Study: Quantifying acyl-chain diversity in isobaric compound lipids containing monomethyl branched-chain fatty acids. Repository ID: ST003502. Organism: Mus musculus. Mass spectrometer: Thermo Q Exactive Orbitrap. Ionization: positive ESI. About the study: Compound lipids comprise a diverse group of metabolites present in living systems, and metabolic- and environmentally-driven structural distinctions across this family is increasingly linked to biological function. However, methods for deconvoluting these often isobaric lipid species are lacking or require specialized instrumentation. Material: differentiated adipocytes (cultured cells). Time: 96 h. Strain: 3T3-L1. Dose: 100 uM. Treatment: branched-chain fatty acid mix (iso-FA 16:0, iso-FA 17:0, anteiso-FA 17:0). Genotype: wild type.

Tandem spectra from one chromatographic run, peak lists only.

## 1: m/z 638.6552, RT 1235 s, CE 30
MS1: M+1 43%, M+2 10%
102.127 Th / 100
60.081 Th / 4
282.278 Th / 2

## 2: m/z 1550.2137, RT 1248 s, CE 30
184.073 Th / 100
810.615 Th / 5
124.999 Th / 5
751.532 Th / 4
627.529 Th / 3
554.519 Th / 3
917.539 Th / 3
283.313 Th / 3
192.991 Th / 2
276.535 Th / 2
166.416 Th / 2
146.980 Th / 2
170.838 Th / 2
120.898 Th / 2
125.733 Th / 1

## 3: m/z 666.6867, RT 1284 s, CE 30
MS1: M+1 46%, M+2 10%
102.127 Th / 100
60.081 Th / 4
310.310 Th / 1

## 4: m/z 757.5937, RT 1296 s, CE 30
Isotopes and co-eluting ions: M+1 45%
757.599 Th / 100
92.012 Th / 35
92.007 Th / 34
227.128 Th / 33
195.099 Th / 31
503.370 Th / 31
95.085 Th / 26
615.841 Th / 26
81.070 Th / 23
487.335 Th / 22
109.101 Th / 22
646.696 Th / 21
194.933 Th / 19
61.054 Th / 18
57.070 Th / 18
195.199 Th / 18
83.086 Th / 18
89.021 Th / 16
62.091 Th / 14

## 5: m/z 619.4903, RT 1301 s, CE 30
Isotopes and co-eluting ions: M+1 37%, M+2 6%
619.489 Th / 100
88.112 Th / 42
523.473 Th / 32
71.085 Th / 32
123.117 Th / 16

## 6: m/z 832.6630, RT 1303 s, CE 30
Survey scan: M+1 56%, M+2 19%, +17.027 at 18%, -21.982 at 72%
832.661 Th / 100
547.470 Th / 32
561.453 Th / 20
184.073 Th / 16
121.101 Th / 14
92.008 Th / 13
657.676 Th / 12
92.013 Th / 11
87.993 Th / 10
97.101 Th / 10
168.172 Th / 9
125.113 Th / 8

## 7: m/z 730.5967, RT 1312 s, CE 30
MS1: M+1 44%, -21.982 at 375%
92.007 Th / 100
383.315 Th / 71
457.329 Th / 70
95.085 Th / 66
92.013 Th / 61
57.070 Th / 60
109.101 Th / 54
145.086 Th / 49
343.421 Th / 48
131.086 Th / 47
81.069 Th / 47
71.049 Th / 46
450.940 Th / 46
133.101 Th / 44
457.260 Th / 44
113.953 Th / 44
97.101 Th / 43
239.236 Th / 41
58.983 Th / 34
87.874 Th / 34

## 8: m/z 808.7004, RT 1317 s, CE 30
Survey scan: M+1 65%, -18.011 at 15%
81.070 Th / 100
95.085 Th / 91
69.070 Th / 88
519.442 Th / 87
272.061 Th / 78
568.135 Th / 71
60.081 Th / 71
547.480 Th / 70
83.085 Th / 68
792.232 Th / 64
368.275 Th / 64
549.484 Th / 64
148.120 Th / 60
135.116 Th / 59
163.149 Th / 55
199.803 Th / 54
107.145 Th / 52
92.007 Th / 52
67.054 Th / 50
80.915 Th / 50
59.912 Th / 46

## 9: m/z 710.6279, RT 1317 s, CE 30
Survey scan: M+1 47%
74.096 Th / 100
57.070 Th / 6
92.011 Th / 1
60.081 Th / 1

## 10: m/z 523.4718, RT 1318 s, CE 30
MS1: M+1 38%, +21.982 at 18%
57.070 Th / 100
95.085 Th / 90
523.475 Th / 88
71.086 Th / 80
109.101 Th / 53
123.117 Th / 52
384.314 Th / 44
92.010 Th / 43
254.959 Th / 42
81.069 Th / 39
83.085 Th / 38
69.070 Th / 32
60.982 Th / 31

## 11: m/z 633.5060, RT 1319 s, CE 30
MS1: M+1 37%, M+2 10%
633.500 Th / 100
92.008 Th / 25
95.085 Th / 22
369.299 Th / 16
57.070 Th / 15
109.101 Th / 13
355.284 Th / 13
85.101 Th / 13
71.049 Th / 12
71.086 Th / 11
377.265 Th / 10
77.072 Th / 10
102.128 Th / 9
56.044 Th / 9
242.097 Th / 8
127.059 Th / 8

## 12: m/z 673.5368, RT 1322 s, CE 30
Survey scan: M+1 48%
673.532 Th / 100
92.012 Th / 17
95.085 Th / 16
81.070 Th / 14
83.086 Th / 13
85.101 Th / 11
397.329 Th / 11
57.070 Th / 10
620.488 Th / 8
220.039 Th / 8
410.932 Th / 8
518.578 Th / 8
415.214 Th / 8
240.860 Th / 8
628.126 Th / 8
257.202 Th / 7
67.054 Th / 7
65.909 Th / 6
